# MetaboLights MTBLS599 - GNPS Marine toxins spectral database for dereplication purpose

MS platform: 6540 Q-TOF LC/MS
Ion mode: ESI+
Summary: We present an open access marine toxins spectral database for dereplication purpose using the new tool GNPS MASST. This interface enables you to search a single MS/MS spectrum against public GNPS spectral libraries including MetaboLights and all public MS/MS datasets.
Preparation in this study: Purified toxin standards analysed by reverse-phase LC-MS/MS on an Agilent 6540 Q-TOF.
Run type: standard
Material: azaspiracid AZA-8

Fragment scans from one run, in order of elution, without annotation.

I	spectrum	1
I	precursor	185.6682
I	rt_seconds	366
Product m/z    rel. int.
133.085        2483
109.100        1400
107.084        1277
95.085         2327
91.054         2556
89.059         10000
88.075         1176
87.044         2369
85.100         1222
83.085         2156
81.069         2651
79.053         1392
77.038         2173
73.028         1963
71.085         4058
71.049         1390
70.065         2419
69.069         2764
67.054         2810
64.926         2754
62.929         5361
60.044         1174

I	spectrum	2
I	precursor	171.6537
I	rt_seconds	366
Product m/z    rel. int.
133.085        1831
109.101        1302
95.084         2500
93.070         1503
91.053         2229
89.059         10000
87.044         2147
85.101         1337
83.085         1505
81.069         2240
79.054         1782
77.038         2537
73.028         2028
71.085         3298
71.049         1715
70.065         1998
69.070         2424
67.054         2365
65.038         1292
64.927         2010
62.929         5518
60.080         1279

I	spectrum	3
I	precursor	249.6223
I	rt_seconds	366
Product m/z    rel. int.
133.086        2617
109.100        1766
107.085        1396
95.085         3105
93.069         1644
91.053         1849
89.059         10000
87.043         2076
83.085         1626
81.069         2289
79.054         2067
77.038         2461
73.065         1407
73.028         2242
71.085         3730
71.048         1694
70.065         2294
69.069         2756
67.054         3242
64.927         2668
62.929         6147
60.044         1340

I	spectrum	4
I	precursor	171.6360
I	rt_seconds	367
Product m/z    rel. int.
133.073        1859
109.090        1271
95.076         2335
93.060         1527
91.045         2297
89.051         10000
88.066         1256
87.035         2551
85.092         1426
83.077         2019
81.062         2698
79.046         1731
77.031         2544
73.021         2329
71.078         3337
71.042         2124
70.058         2166
69.063         3066
67.047         3071
64.921         2336
62.923         5752
60.038         1714

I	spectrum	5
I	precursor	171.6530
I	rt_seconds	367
Product m/z    rel. int.
133.086        2018
109.100        1628
107.085        1852
95.085         2314
93.069         1425
91.053         2722
89.059         10000
87.043         2024
85.100         1932
83.085         1832
81.069         2629
79.053         2629
77.038         3359
73.028         2000
71.085         4492
71.049         2269
70.065         2803
69.070         3469
67.054         3066
64.927         2380
62.928         6792
60.044         2515

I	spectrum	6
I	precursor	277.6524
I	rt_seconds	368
Product m/z    rel. int.
133.085        2686
123.080        1119
109.100        1626
95.085         2742
93.069         1354
91.053         2019
89.059         10000
87.044         2054
85.100         1708
83.085         2058
81.069         2355
79.053         1293
77.038         2408
73.027         2120
71.085         3035
71.048         2018
70.064         2257
69.070         2949
67.054         2896
64.927         1949
62.929         5083
60.044         8594

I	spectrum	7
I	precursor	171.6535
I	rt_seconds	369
Product m/z    rel. int.
133.085        2405
109.100        1296
107.085        1204
95.085         1979
93.069         1409
91.054         1636
89.059         9897
87.044         1968
85.100         1453
83.085         1516
81.069         1998
79.053         1721
77.038         2944
73.028         2109
71.085         2947
71.049         1716
70.064         1991
69.069         2617
67.054         2808
64.927         2123
62.929         5112
60.044         10000

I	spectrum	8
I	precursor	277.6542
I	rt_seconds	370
Product m/z    rel. int.
133.085        2710
109.100        1104
107.084        1212
95.084         2048
93.069         1207
91.054         2188
89.059         10000
87.044         1921
83.085         1335
81.069         2308
79.054         1249
77.038         2152
73.028         1350
71.085         3137
71.049         969
70.065         1676
69.069         2048
67.054         2465
65.038         1030
64.926         2434
62.928         4346
60.044         8379

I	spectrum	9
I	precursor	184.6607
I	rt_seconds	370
Product m/z    rel. int.
133.085        2047
109.101        1217
95.085         1604
93.069         1095
91.054         2056
89.059         10000
87.043         1768
85.100         1121
83.085         1166
81.069         1777
79.054         1142
77.038         2947
73.028         1098
71.085         2510
71.049         1328
70.064         1619
69.069         1892
67.054         2549
64.927         1985
62.928         4978
60.081         800
60.044         7681

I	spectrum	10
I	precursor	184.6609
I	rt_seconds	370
Product m/z    rel. int.
133.085        2527
109.100        773
95.085         1293
93.070         929
91.053         1702
89.059         10000
87.043         1357
85.100         1014
83.085         830
81.069         1538
79.053         986
77.038         2502
73.028         1309
71.085         2688
71.048         1282
70.065         1147
69.069         2366
67.054         1740
65.038         882
64.927         1454
62.929         4082
60.044         5200

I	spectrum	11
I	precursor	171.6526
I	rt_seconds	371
Product m/z    rel. int.
133.085        2681
109.101        1019
95.085         1853
93.069         868
91.054         1542
89.059         10000
87.044         1838
85.101         796
83.085         1223
81.069         1782
79.054         1282
77.038         1946
73.064         867
73.028         1274
71.086         2661
71.048         1394
70.065         1445
69.069         1628
67.054         2128
64.927         1637
62.928         3862
60.044         4004

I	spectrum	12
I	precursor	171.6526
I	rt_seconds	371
Product m/z    rel. int.
133.085        2391
109.100        959
95.084         1578
93.069         1078
91.053         1300
89.059         10000
88.075         1006
87.044         1519
85.101         828
83.086         1156
81.069         1849
79.053         1185
77.038         2368
73.028         880
71.085         2542
71.048         1021
70.065         1572
69.069         1810
67.053         1930
64.927         1940
62.929         4119
60.044         3108

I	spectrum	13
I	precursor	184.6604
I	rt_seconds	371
Product m/z    rel. int.
133.085        2300
109.100        716
105.069        862
95.085         1157
93.069         1127
91.054         1560
89.059         10000
87.043         1273
85.100         1238
83.085         1343
81.069         1580
79.054         1310
77.038         2087
73.028         1151
71.085         2181
71.049         1247
70.065         1449
69.070         1531
67.054         2109
64.927         1339
62.928         3601
60.044         2003

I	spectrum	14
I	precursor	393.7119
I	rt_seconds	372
Product m/z    rel. int.
184.073        745
133.085        2198
109.100        768
105.068        710
95.085         1298
93.068         761
91.054         1305
89.059         10000
87.044         1648
83.085         1058
81.069         1671
79.054         1256
77.038         1818
73.028         970
71.085         1952
71.049         949
70.065         949
69.070         1511
67.054         1747
64.927         1342
62.928         2756
60.044         1628

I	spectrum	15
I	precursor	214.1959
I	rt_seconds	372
Product m/z    rel. int.
133.085        2930
109.100        751
95.085         2157
93.069         968
91.054         1145
89.059         10000
88.075         811
87.043         1571
85.100         977
83.085         1068
81.070         1530
79.053         1154
77.038         1824
73.028         1047
71.085         2126
71.049         1212
70.065         1497
69.069         1876
67.053         1898
64.926         1327
62.929         3464
60.044         1372

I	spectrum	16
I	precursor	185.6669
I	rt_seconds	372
Product m/z    rel. int.
133.085        2347
109.101        632
95.085         1161
93.068         612
91.053         1096
89.059         10000
87.043         1448
85.100         657
83.085         1022
81.069         1383
79.053         721
77.038         1470
73.064         657
73.028         931
71.085         1885
71.049         863
70.065         1182
69.070         1416
67.054         1600
64.927         1176
62.928         2869
60.044         1218

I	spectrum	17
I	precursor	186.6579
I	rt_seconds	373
Product m/z    rel. int.
133.085        2423
109.101        592
95.085         917
93.069         643
91.053         1162
89.059         10000
88.075         616
87.043         1228
85.100         839
83.085         808
81.070         1263
79.054         1048
77.038         1113
73.028         900
71.085         1594
71.048         867
70.065         832
69.069         1406
67.054         1586
64.927         1045
62.929         2659
60.044         1165

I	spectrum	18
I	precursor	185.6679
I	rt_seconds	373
Product m/z    rel. int.
133.085        2656
109.100        732
107.085        565
95.085         1148
93.069         713
91.054         1035
89.059         10000
87.043         1757
85.101         731
83.085         822
81.069         939
79.054         791
77.038         1345
73.028         856
71.085         1466
71.049         1095
70.065         1098
69.069         1173
67.054         1116
64.926         897
62.928         2283
60.044         836

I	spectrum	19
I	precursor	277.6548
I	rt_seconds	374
Product m/z    rel. int.
133.085        2009
109.101        566
95.085         792
93.069         583
91.054         646
89.059         10000
87.043         1087
85.101         702
83.085         577
81.069         950
79.054         732
77.037         970
73.028         657
71.085         1531
71.048         670
70.064         867
69.069         953
67.054         769
65.038         550
64.926         955
62.929         1929
60.044         796

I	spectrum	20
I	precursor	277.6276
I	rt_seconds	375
Product m/z    rel. int.
133.072        2224
109.090        491
95.075         906
93.060         464
91.045         601
90.053         446
89.051         10000
87.035         1318
85.092         548
83.077         542
81.061         1022
79.046         581
77.031         870
73.057         521
73.021         551
71.078         1273
71.042         655
70.058         801
69.063         879
67.047         1038
64.920         768
62.922         1808

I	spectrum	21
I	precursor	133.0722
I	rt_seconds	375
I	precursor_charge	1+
Product m/z    rel. int.
64.921         10000
62.919         7583

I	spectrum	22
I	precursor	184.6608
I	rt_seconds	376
Product m/z    rel. int.
133.085        1753
109.101        484
107.086        360
95.084         852
91.054         671
90.063         455
89.059         10000
87.043         914
85.101         522
83.085         474
81.069         759
79.054         627
77.038         755
73.028         637
71.085         1129
71.048         703
70.065         598
69.070         737
67.054         969
64.926         717
62.929         1710
60.044         467

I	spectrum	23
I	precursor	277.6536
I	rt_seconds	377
Product m/z    rel. int.
133.085        1565
109.100        330
95.085         584
93.069         368
91.054         588
90.062         359
89.059         10000
87.044         831
85.100         546
83.084         416
81.069         704
79.054         429
77.038         682
73.028         454
71.085         919
71.049         453
70.065         728
69.069         631
67.054         595
64.927         520
62.929         1277
60.044         332

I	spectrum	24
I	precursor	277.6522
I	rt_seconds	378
Product m/z    rel. int.
133.085        1626
109.100        371
95.085         724
93.069         480
91.054         668
89.059         10000
87.044         874
85.100         418
83.085         535
81.069         682
79.053         500
77.038         665
73.064         454
73.028         624
71.085         968
71.049         573
70.065         604
69.069         681
67.054         814
64.927         701
62.928         1393
60.044         474

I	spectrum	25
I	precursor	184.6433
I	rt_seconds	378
Product m/z    rel. int.
133.072        1345
109.090        398
107.074        355
97.056         336
95.076         857
93.060         376
91.045         742
89.051         10000
87.035         818
85.093         506
83.077         508
81.061         674
79.046         510
77.031         767
73.021         487
71.078         1193
71.042         430
70.058         647
69.063         670
67.047         751
64.920         589
62.922         1527

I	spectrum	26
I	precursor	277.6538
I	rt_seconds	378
Product m/z    rel. int.
133.085        1212
109.100        452
95.085         709
93.068         427
91.053         590
90.063         440
89.059         10000
88.074         424
87.043         745
85.101         601
83.085         539
81.070         837
79.053         634
77.038         813
73.028         566
71.085         1209
71.049         538
70.065         685
69.069         947
67.053         932
64.927         620
62.929         1687

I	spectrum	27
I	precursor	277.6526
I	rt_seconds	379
Product m/z    rel. int.
133.085        1324
109.100        471
107.084        428
105.069        420
95.084         804
93.069         436
91.053         706
89.059         10000
87.043         811
85.101         602
83.085         484
81.070         849
79.053         545
77.038         938
73.027         448
71.085         1246
71.048         690
70.065         657
69.070         817
67.054         1079
64.927         840
62.928         1858

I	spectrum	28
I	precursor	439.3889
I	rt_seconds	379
Product m/z    rel. int.
133.086        1396
109.100        479
105.069        470
95.085         804
93.069         609
91.054         831
90.062         508
89.059         10000
87.044         878
85.101         567
83.085         534
81.069         918
79.054         624
77.038         837
73.028         615
71.085         1472
71.048         698
70.065         770
69.069         845
67.053         982
64.927         727
62.929         1949

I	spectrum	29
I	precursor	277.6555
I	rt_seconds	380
Product m/z    rel. int.
133.085        1343
109.101        540
105.069        464
95.085         859
91.054         803
90.062         413
89.059         10000
87.044         1008
85.101         668
83.085         573
81.070         802
79.053         604
77.038         947
73.028         640
71.085         1479
71.049         639
70.065         752
69.069         1036
67.053         1020
64.926         806
62.929         1812
60.045         491

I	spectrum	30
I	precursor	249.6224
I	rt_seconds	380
Product m/z    rel. int.
133.086        1411
109.100        593
107.085        454
105.068        500
95.085         789
93.069         533
91.054         789
89.059         10000
87.044         952
85.100         576
83.085         640
81.069         951
79.054         726
77.038         926
73.028         694
71.085         1908
71.049         652
70.065         866
69.069         865
67.054         1192
64.927         862
62.929         1821
